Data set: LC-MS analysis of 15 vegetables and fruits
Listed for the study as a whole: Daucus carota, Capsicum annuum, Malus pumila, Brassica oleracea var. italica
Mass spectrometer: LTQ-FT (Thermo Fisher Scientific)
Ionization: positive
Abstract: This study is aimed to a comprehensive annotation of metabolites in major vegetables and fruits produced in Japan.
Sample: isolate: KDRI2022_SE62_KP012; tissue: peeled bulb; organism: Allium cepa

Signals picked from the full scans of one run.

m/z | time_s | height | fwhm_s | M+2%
213.018 | 588 | 1.2e5 | 25 | -
967.413 | 588 | 1.0e5 | 40 | -
394.973 | 588 | 1.0e5 | 28 | -
615.790 | 588 | 9.9e4 | 28 | -
555.906 | 588 | 7.7e4 | 28 | -
461.292 | 621 | 2.0e5 | 18 | -
293.218 | 624 | 7.0e5 | 24 | -
638.339 | 624 | 2.4e5 | 22 | -
607.397 | 624 | 2.0e5 | 22 | 70
493.242 | 624 | 1.1e5 | 19 | -
477.269 | 624 | 1.0e5 | 22 | -
279.202 | 624 | 8.2e4 | 19 | -
623.380 | 624 | 7.9e4 | 18 | -
748.640 | 624 | 6.7e4 | 36 | -
147.113 | 628 | 5.0e5 | 27 | -
309.165 | 632 | 2.9e5 | 20 | -
491.047 | 641 | 4.4e5 | 18 | -
407.086 | 641 | 4.4e5 | 18 | -
591.147 | 641 | 2.6e5 | 18 | -
409.083 | 641 | 9.4e4 | 18 | -
185.069 | 641 | 8.3e4 | 18 | -
390.947 | 645 | 5.0e5 | 18 | -
642.831 | 645 | 3.8e5 | 18 | -
742.931 | 645 | 3.4e5 | 18 | -
558.870 | 645 | 3.3e5 | 18 | -
658.970 | 645 | 3.3e5 | 18 | -
306.986 | 645 | 3.0e5 | 18 | -
223.024 | 645 | 2.9e5 | 18 | -
575.008 | 645 | 2.8e5 | 18 | -
474.909 | 645 | 2.7e5 | 22 | -
644.831 | 645 | 2.0e5 | 18 | -
392.945 | 645 | 1.6e5 | 18 | -
416.050 | 645 | 1.3e5 | 18 | -
560.869 | 645 | 1.1e5 | 18 | -
500.010 | 645 | 1.1e5 | 18 | -
476.906 | 645 | 9.5e4 | 18 | -
583.973 | 645 | 8.7e4 | 13 | -
626.856 | 645 | 7.7e4 | 18 | -
643.001 | 645 | 7.6e4 | 18 | -
667.935 | 645 | 7.4e4 | 18 | -
726.791 | 650 | 1.3e5 | 21 | -
548.689 | 654 | 1.8e5 | 12 | -
632.648 | 654 | 1.7e5 | 16 | -
716.608 | 654 | 1.3e5 | 20 | -
718.608 | 654 | 1.1e5 | 12 | -
358.834 | 662 | 8.3e4 | 23 | -
542.731 | 666 | 1.3e6 | 19 | 56
374.808 | 666 | 9.7e5 | 22 | -
626.692 | 666 | 8.9e5 | 19 | 66
710.654 | 666 | 7.2e5 | 19 | 64
651.795 | 666 | 6.4e5 | 15 | 52
794.616 | 666 | 5.0e5 | 19 | 82
878.577 | 666 | 4.6e5 | 15 | 83
735.757 | 666 | 2.9e5 | 19 | -
964.534 | 666 | 2.1e5 | 15 | -
962.535 | 666 | 1.8e5 | 15 | -
569.832 | 666 | 1.6e5 | 19 | -
546.729 | 666 | 1.6e5 | 19 | -
442.796 | 666 | 1.4e5 | 23 | -
753.635 | 666 | 1.4e5 | 15 | -
526.757 | 666 | 1.4e5 | 19 | -
798.608 | 666 | 1.3e5 | 15 | -
1048.495 | 666 | 1.2e5 | 15 | -
694.679 | 666 | 1.1e5 | 16 | -
681.222 | 666 | 9.1e4 | 15 | -
274.873 | 666 | 9.0e4 | 19 | -
862.612 | 666 | 8.6e4 | 18 | -
462.765 | 666 | 7.6e4 | 15 | -
290.847 | 670 | 1.5e6 | 22 | -
458.770 | 670 | 1.1e6 | 19 | 44
206.886 | 670 | 6.1e5 | 22 | -
292.845 | 670 | 4.4e5 | 19 | -
567.833 | 670 | 3.9e5 | 15 | -
399.911 | 670 | 3.1e5 | 19 | -
483.872 | 670 | 2.9e5 | 19 | -
376.806 | 670 | 2.9e5 | 19 | -
819.718 | 670 | 2.7e5 | 15 | -
315.950 | 670 | 2.4e5 | 19 | -
821.715 | 670 | 1.8e5 | 15 | -
630.690 | 670 | 1.6e5 | 15 | -
655.796 | 670 | 8.3e4 | 15 | -
632.882 | 673 | 1.9e5 | 14 | -
213.075 | 677 | 1.2e6 | 14 | -
175.119 | 681 | 3.8e6 | 14 | -
677.021 | 681 | 4.3e5 | 17 | -
675.749 | 681 | 4.1e5 | 17 | -
614.738 | 681 | 3.9e5 | 17 | -
673.218 | 681 | 3.6e5 | 17 | -
750.201 | 681 | 3.5e5 | 17 | -
612.644 | 681 | 3.1e5 | 20 | -
843.093 | 681 | 3.0e5 | 14 | -
748.638 | 681 | 2.8e5 | 20 | -
671.963 | 681 | 2.7e5 | 14 | -
747.084 | 681 | 2.6e5 | 17 | -
962.239 | 681 | 2.2e5 | 24 | -
610.563 | 681 | 2.2e5 | 18 | -
562.954 | 681 | 1.4e5 | 17 | -
265.114 | 694 | 1.9e6 | 15 | -
285.119 | 694 | 5.1e5 | 15 | -
537.187 | 704 | 1.3e5 | 14 | -
